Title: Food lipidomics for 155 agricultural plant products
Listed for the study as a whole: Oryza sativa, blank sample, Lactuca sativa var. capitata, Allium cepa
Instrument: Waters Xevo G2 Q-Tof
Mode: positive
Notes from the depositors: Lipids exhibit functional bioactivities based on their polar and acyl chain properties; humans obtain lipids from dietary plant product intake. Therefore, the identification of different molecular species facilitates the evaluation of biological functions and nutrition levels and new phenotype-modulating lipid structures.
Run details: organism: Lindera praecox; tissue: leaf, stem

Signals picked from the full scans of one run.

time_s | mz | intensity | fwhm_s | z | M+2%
128 | 873.495 | 5.2e2 | 8 | - | -
128 | 170.132 | 4.9e2 | 2 | - | -
128 | 347.229 | 4.6e2 | 2 | - | -
128 | 358.364 | 4.4e2 | 4 | - | -
128 | 111.093 | 3.5e2 | 7 | - | -
128 | 327.254 | 1.5e3 | 5 | - | -
128 | 770.467 | 1.0e3 | 4 | - | -
128 | 163.152 | 7.2e2 | 4 | - | -
128 | 583.411 | 5.7e2 | 9 | - | -
128 | 688.426 | 5.4e2 | 5 | - | -
128 | 813.530 | 3.2e2 | 4 | - | -
128 | 619.431 | 1.7e3 | 9 | 1 | -
128 | 312.361 | 1.0e3 | 3 | - | -
129 | 221.190 | 1.9e3 | 4 | 1 | -
129 | 658.405 | 5.0e2 | 6 | - | -
129 | 440.284 | 4.4e2 | 3 | - | -
129 | 179.069 | 3.1e2 | 8 | - | -
130 | 625.265 | 1.4e3 | 5 | - | -
130 | 352.321 | 8.7e2 | 7 | - | -
130 | 559.378 | 6.2e2 | 7 | - | -
130 | 560.394 | 3.5e2 | 5 | - | -
130 | 393.281 | 3.5e2 | 8 | - | -
131 | 588.360 | 9.9e2 | 6 | - | -
131 | 510.348 | 5.5e2 | 8 | 1 | -
131 | 772.501 | 4.6e2 | 4 | - | -
133 | 558.380 | 4.3e2 | 4 | - | -
133 | 135.120 | 3.8e2 | 5 | - | -
133 | 169.136 | 3.5e2 | 15 | - | -
134 | 337.271 | 1.6e3 | 7 | 1 | -
134 | 149.026 | 5.0e2 | 9 | - | -
134 | 353.104 | 4.8e2 | 9 | - | -
134 | 170.129 | 3.2e2 | 6 | - | -
135 | 585.436 | 6.9e2 | 6 | - | -
135 | 147.936 | 5.1e2 | 7 | - | -
135 | 600.406 | 4.8e2 | 9 | - | -
135 | 309.241 | 4.6e2 | 8 | - | -
136 | 490.392 | 7.9e2 | 4 | - | -
136 | 177.055 | 5.3e2 | 5 | - | -
137 | 370.295 | 1.8e3 | 6 | 1 | -
137 | 633.416 | 1.1e3 | 3 | - | -
137 | 305.174 | 1.0e3 | 11 | - | -
137 | 603.426 | 7.1e2 | 4 | - | -
137 | 123.118 | 4.8e2 | 5 | - | -
138 | 815.515 | 7.1e2 | 7 | - | -
138 | 690.501 | 4.4e2 | 6 | - | -
140 | 732.491 | 5.7e2 | 6 | - | -
140 | 732.463 | 5.1e2 | 6 | 1 | -
141 | 623.251 | 7.6e2 | 4 | - | -
141 | 462.367 | 6.6e2 | 4 | - | -
142 | 593.150 | 1.9e3 | 9 | - | -
142 | 446.375 | 1.1e3 | 4 | - | -
142 | 637.271 | 9.7e2 | 5 | - | -
142 | 646.192 | 5.4e2 | 11 | - | -
142 | 257.268 | 5.3e2 | 8 | - | -
142 | 631.221 | 3.8e2 | 11 | - | -
142 | 439.285 | 3.0e2 | 8 | - | -
143 | 616.256 | 7.4e2 | 7 | - | -
143 | 581.397 | 7.0e2 | 4 | - | -
143 | 505.406 | 5.9e2 | 5 | - | -
143 | 170.126 | 4.0e2 | 11 | - | -
143 | 721.458 | 3.8e2 | 9 | - | -
143 | 219.171 | 3.0e2 | 11 | - | -
144 | 619.428 | 8.5e2 | 6 | - | -
144 | 149.931 | 7.9e2 | 21 | - | -
144 | 559.402 | 5.7e2 | 3 | - | -
144 | 287.163 | 1.4e3 | 8 | - | -
144 | 580.391 | 9.6e2 | 4 | - | -
144 | 188.957 | 7.2e2 | 23 | - | -
144 | 123.116 | 4.3e2 | 4 | - | -
144 | 423.366 | 4.3e2 | 5 | - | -
144 | 518.437 | 3.5e2 | 4 | - | -
144 | 1096.619 | 3.2e2 | 5 | - | -
145 | 660.412 | 9.9e2 | 7 | 1 | -
145 | 147.932 | 6.6e2 | 8 | - | -
146 | 629.253 | 8.5e2 | 5 | - | -
147 | 546.450 | 1.1e3 | 4 | - | -
147 | 644.444 | 1.0e3 | 5 | 1 | -
147 | 680.492 | 1.0e3 | 5 | 1 | -
147 | 1407.421 | 8.9e2 | 5 | - | -
147 | 301.180 | 7.7e2 | 6 | - | -
148 | 643.432 | 1.8e3 | 8 | - | -
148 | 638.440 | 1.7e3 | 4 | - | -
148 | 1055.815 | 1.1e3 | 6 | 2 | -
149 | 600.313 | 5.5e2 | 8 | - | -
149 | 349.277 | 5.2e2 | 6 | - | -
150 | 283.281 | 6.3e2 | 4 | - | -
150 | 219.175 | 5.9e2 | 5 | - | -
150 | 575.263 | 4.8e2 | 3 | - | -
152 | 283.208 | 3.3e2 | 16 | - | -
153 | 167.106 | 9.9e2 | 9 | - | -
153 | 547.384 | 5.2e2 | 10 | - | -
153 | 177.055 | 3.4e2 | 13 | - | -
154 | 491.351 | 6.8e2 | 7 | - | -
154 | 271.273 | 4.7e2 | 17 | - | -
155 | 171.149 | 8.4e2 | 13 | - | -
155 | 582.401 | 5.4e2 | 16 | - | -
155 | 445.320 | 3.7e2 | 11 | - | -
156 | 617.419 | 1.8e3 | 10 | 1 | -
156 | 415.299 | 1.2e3 | 8 | - | -
156 | 1077.230 | 1.0e3 | 6 | - | -
